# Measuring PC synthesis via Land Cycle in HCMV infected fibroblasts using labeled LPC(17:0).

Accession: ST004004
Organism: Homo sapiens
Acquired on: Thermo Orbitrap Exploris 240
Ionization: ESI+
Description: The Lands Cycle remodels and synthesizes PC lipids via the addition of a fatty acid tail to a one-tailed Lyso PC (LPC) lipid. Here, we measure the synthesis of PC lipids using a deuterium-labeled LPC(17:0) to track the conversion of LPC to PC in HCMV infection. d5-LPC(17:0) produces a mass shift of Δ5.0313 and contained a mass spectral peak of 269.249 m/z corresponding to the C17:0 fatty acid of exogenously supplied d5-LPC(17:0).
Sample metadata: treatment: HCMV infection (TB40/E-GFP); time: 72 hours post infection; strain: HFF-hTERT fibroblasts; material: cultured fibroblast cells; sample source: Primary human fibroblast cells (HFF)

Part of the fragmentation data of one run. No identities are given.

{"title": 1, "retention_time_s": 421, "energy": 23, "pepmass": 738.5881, "ms2": [[86.0964, 6], [184.0733, 16], [185.0769, 4], [556.5060, 26], [680.4978, 100], [681.5023, 2]]}

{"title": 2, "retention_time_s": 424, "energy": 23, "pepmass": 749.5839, "ms2": [[184.0732, 100], [749.5833, 22]]}

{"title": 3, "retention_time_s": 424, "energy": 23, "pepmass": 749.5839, "ms2": [[184.0732, 100], [185.0770, 13], [361.2737, 3]]}

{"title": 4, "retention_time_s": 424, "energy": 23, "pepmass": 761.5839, "ms2": [[184.0731, 100], [577.5183, 4], [761.5805, 23]]}

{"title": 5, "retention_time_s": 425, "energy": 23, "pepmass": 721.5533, "ms2": [[184.0732, 34], [185.0769, 8], [186.0777, 5], [580.5339, 100], [581.5375, 4], [721.5536, 7]]}

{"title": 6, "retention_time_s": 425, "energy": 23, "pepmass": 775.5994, "ms2": [[164.0083, 2], [184.0732, 100], [590.5217, 3], [591.5341, 38], [634.4888, 6], [732.4653, 5], [775.5997, 20]]}

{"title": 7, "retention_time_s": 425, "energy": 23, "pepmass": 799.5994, "ms2": [[184.0732, 100], [207.9981, 20], [592.5381, 4], [614.5204, 4], [615.5329, 3], [739.5701, 3], [799.6019, 24]]}

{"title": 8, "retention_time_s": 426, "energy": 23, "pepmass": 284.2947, "ms2": [[284.2943, 100]]}

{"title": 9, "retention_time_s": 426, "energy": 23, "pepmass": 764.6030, "ms2": [[184.0732, 100], [185.0768, 12], [579.5280, 2], [623.5022, 32], [624.5063, 3], [764.6000, 25]]}

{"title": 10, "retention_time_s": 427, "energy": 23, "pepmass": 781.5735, "ms2": [[86.0964, 4], [146.9816, 6], [184.0733, 25], [576.5070, 2], [596.5654, 100], [597.4847, 2], [597.5681, 2], [598.4879, 17], [640.5283, 2], [722.4802, 26]]}

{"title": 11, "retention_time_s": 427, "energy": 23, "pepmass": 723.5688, "ms2": [[184.0733, 100], [359.2582, 9], [360.2617, 13], [364.2609, 4], [365.2650, 3], [582.5417, 5], [723.5682, 21]]}

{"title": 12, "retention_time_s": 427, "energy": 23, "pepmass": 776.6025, "ms2": [[184.0732, 71], [185.0768, 8], [352.2843, 2], [591.5338, 100], [592.5373, 7], [635.4996, 4], [776.6000, 16]]}

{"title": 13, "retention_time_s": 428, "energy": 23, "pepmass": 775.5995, "ms2": [[184.0732, 93], [185.0769, 12], [591.5338, 100], [592.5375, 3], [635.4993, 3]]}

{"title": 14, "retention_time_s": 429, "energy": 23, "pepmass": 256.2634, "ms2": [[256.2632, 100]]}

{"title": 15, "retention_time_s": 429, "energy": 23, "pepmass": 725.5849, "ms2": [[184.0732, 100], [362.2772, 2], [542.4896, 4], [666.4824, 18], [725.5817, 33]]}

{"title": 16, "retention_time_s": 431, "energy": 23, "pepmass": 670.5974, "ms2": [[76.9044, 52], [102.1276, 95], [161.9735, 59], [184.0732, 100], [258.8990, 60], [523.6540, 55]]}

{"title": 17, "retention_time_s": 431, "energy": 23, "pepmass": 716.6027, "ms2": [[184.0734, 100], [536.5402, 9], [554.5505, 5], [575.5033, 40], [576.5063, 4]]}

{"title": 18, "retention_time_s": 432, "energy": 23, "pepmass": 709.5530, "ms2": [[184.0734, 3], [568.5343, 100], [569.5376, 4]]}

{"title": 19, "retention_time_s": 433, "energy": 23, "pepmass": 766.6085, "ms2": [[184.0734, 43], [185.0769, 13], [186.0777, 10], [339.2894, 13], [583.4696, 10], [625.5184, 100], [626.5231, 6], [707.4601, 14], [766.6082, 13]]}

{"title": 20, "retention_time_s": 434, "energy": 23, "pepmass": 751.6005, "ms2": [[184.0731, 100], [751.5979, 27]]}

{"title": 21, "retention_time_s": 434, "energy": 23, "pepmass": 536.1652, "ms2": [[104.9373, 2], [111.9126, 2], [149.0451, 15], [167.0556, 11], [221.0841, 5], [223.0635, 7], [228.9637, 4], [239.0951, 6], [281.0509, 36], [283.0304, 2], [297.0822, 4], [299.0616, 100], [300.0636, 3], [341.0173, 4], [344.9770, 4], [359.0287, 12], [415.0366, 59], [503.1071, 49], [519.1386, 7], [536.1623, 2]]}

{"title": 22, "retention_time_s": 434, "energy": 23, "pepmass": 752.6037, "ms2": [[184.0732, 100], [185.0769, 14], [752.6019, 30]]}

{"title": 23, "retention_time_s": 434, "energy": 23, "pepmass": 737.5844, "ms2": [[184.0731, 100], [737.5833, 24]]}

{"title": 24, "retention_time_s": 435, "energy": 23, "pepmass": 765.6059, "ms2": [[146.9817, 3], [184.0733, 22], [185.0768, 6], [186.0776, 5], [339.2893, 8], [340.2928, 7], [582.5497, 19], [584.4725, 6], [585.4854, 5], [625.5179, 8], [626.5215, 100], [708.4616, 9], [709.4775, 7]]}

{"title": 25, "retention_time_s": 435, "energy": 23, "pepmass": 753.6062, "ms2": [[86.0965, 2], [184.0732, 100], [185.0770, 23], [186.0777, 10], [570.5212, 4], [694.5138, 16], [695.4585, 3], [753.6013, 40]]}

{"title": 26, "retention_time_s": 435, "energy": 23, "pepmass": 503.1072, "ms2": [[73.0467, 8], [91.0574, 3], [147.0656, 3], [149.0448, 37], [167.0554, 25], [221.0843, 11], [239.0947, 12], [281.0508, 40], [299.0615, 100], [326.9643, 3], [341.0170, 8], [344.9762, 14], [359.0281, 25], [415.0363, 87], [503.1072, 17]]}

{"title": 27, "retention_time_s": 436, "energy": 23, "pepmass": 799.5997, "ms2": [[184.0732, 100], [207.9981, 3], [799.5992, 21]]}

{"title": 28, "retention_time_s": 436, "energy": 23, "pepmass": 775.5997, "ms2": [[184.0731, 100], [591.5316, 2], [716.5192, 3], [775.5961, 26]]}

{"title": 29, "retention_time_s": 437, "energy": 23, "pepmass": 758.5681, "ms2": [[184.0732, 100], [758.5681, 22]]}

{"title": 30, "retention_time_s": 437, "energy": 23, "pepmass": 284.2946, "ms2": [[284.2945, 100]]}

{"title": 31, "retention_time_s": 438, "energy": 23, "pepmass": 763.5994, "ms2": [[184.0732, 100], [763.5995, 22]]}

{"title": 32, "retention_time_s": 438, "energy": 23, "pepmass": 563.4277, "ms2": [[397.3317, 1], [563.4271, 100]]}

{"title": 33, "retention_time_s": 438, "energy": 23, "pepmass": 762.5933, "ms2": [[184.0731, 100], [385.2736, 2], [577.5182, 3], [762.5913, 9]]}

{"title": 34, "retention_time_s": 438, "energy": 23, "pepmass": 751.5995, "ms2": [[86.0965, 6], [146.9818, 7], [164.0083, 4], [184.0732, 100], [185.0769, 34], [186.0776, 26], [187.0810, 3], [325.2737, 5], [339.2900, 2], [549.4865, 4], [570.5230, 2], [571.4680, 17], [571.5245, 8], [613.5173, 45], [614.5214, 3], [694.5117, 3], [695.4570, 20], [695.5172, 31], [711.4839, 6]]}

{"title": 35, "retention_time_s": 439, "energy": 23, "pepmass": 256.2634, "ms2": [[256.2632, 100]]}

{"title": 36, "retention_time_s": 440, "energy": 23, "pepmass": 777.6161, "ms2": [[184.0732, 100], [592.5377, 3], [636.5039, 4], [637.5181, 7], [734.4803, 3], [777.6127, 23]]}

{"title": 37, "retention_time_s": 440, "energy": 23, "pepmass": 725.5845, "ms2": [[184.0732, 100], [361.2734, 3], [362.2767, 4], [542.4897, 2], [666.4826, 7], [725.5842, 22]]}

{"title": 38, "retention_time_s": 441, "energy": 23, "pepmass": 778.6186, "ms2": [[184.0733, 100], [185.0769, 12], [637.5179, 61], [638.5216, 4], [778.6172, 26]]}

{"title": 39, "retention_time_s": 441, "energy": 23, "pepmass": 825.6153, "ms2": [[184.0731, 100], [825.6148, 28]]}

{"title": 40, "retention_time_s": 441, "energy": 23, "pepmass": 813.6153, "ms2": [[184.0732, 100], [207.9981, 12], [606.5535, 3], [813.6187, 21]]}

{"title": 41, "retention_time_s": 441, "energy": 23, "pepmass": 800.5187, "ms2": [[86.0964, 2], [146.9818, 3], [164.0083, 11], [184.0732, 100], [185.0770, 9], [615.5336, 3], [616.5311, 2], [617.5347, 9], [637.5181, 4], [659.4999, 38], [660.5048, 2], [740.5222, 2], [741.5277, 15], [757.4765, 30], [800.5139, 50]]}

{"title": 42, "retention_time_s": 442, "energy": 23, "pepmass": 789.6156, "ms2": [[184.0732, 100], [185.0768, 11], [605.5495, 83], [606.5555, 2], [649.5142, 2], [731.4852, 5]]}

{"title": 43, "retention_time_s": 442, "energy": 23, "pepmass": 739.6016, "ms2": [[184.0732, 100], [185.0769, 3], [680.4987, 7], [739.5987, 33]]}

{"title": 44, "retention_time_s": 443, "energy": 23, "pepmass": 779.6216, "ms2": [[184.0733, 100], [185.0770, 22], [186.0777, 9], [638.5219, 24], [721.4778, 2], [779.6199, 30]]}

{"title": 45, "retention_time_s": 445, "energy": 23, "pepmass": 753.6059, "ms2": [[184.0733, 46], [185.0770, 13], [186.0777, 9], [203.0825, 2], [203.1795, 2], [327.2892, 17], [571.4698, 3], [613.5181, 100], [614.5215, 3], [695.4515, 3], [695.5250, 4]]}

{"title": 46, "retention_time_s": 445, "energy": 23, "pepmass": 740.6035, "ms2": [[120.9661, 4], [146.9817, 2], [164.0083, 29], [184.0732, 100], [185.0769, 14], [577.5186, 9], [599.5001, 20], [616.5319, 4], [681.4931, 3], [697.4769, 26], [698.4806, 3], [740.6021, 28]]}

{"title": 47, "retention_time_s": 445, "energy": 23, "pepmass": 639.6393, "ms2": [[81.0699, 90], [83.0858, 91], [91.0545, 70], [93.0699, 75], [95.0855, 85], [105.0700, 82], [115.9557, 46], [253.2525, 100], [405.3200, 57]]}

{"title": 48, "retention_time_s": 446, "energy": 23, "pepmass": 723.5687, "ms2": [[184.0732, 2], [361.2735, 3], [582.5494, 100], [583.5540, 3]]}

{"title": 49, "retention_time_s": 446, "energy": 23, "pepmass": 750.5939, "ms2": [[88.1121, 5], [184.0732, 100], [609.5231, 2], [750.5913, 10]]}

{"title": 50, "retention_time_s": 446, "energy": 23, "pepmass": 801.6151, "ms2": [[184.0731, 100], [801.6143, 23]]}

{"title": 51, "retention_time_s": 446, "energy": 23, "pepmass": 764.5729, "ms2": [[102.1277, 29], [184.0732, 100], [185.0769, 8], [607.3909, 4], [663.4527, 8]]}

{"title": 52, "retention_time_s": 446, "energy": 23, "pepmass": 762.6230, "ms2": [[100.1122, 1], [184.0733, 58], [185.0770, 8], [186.0778, 3], [385.2740, 2], [498.3791, 4], [500.3940, 1], [577.5184, 2], [703.5121, 2], [762.6198, 100]]}

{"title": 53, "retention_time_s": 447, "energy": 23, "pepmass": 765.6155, "ms2": [[184.0731, 100], [765.6150, 26]]}

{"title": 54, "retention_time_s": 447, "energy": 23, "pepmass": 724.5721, "ms2": [[184.0733, 4], [203.1797, 3], [361.2737, 37], [364.2610, 10], [582.5494, 8], [583.5533, 100]]}

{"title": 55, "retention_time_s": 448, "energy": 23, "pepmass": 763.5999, "ms2": [[184.0731, 100], [185.0768, 6], [186.0776, 3], [763.6088, 29]]}

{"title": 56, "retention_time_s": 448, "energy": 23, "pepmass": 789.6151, "ms2": [[184.0732, 100], [730.5361, 3], [789.6137, 27]]}

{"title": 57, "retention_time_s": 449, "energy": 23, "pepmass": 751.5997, "ms2": [[184.0732, 100], [751.5990, 22]]}

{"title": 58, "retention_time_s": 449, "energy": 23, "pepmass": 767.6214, "ms2": [[86.0964, 2], [146.9818, 3], [184.0733, 100], [185.0769, 30], [186.0777, 22], [187.0813, 3], [585.4851, 9], [627.5339, 10], [709.4754, 13]]}

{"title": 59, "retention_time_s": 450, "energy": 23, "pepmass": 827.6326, "ms2": [[184.0730, 100], [185.0769, 3], [827.6297, 23]]}

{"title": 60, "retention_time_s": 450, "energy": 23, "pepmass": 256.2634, "ms2": [[256.2632, 100]]}
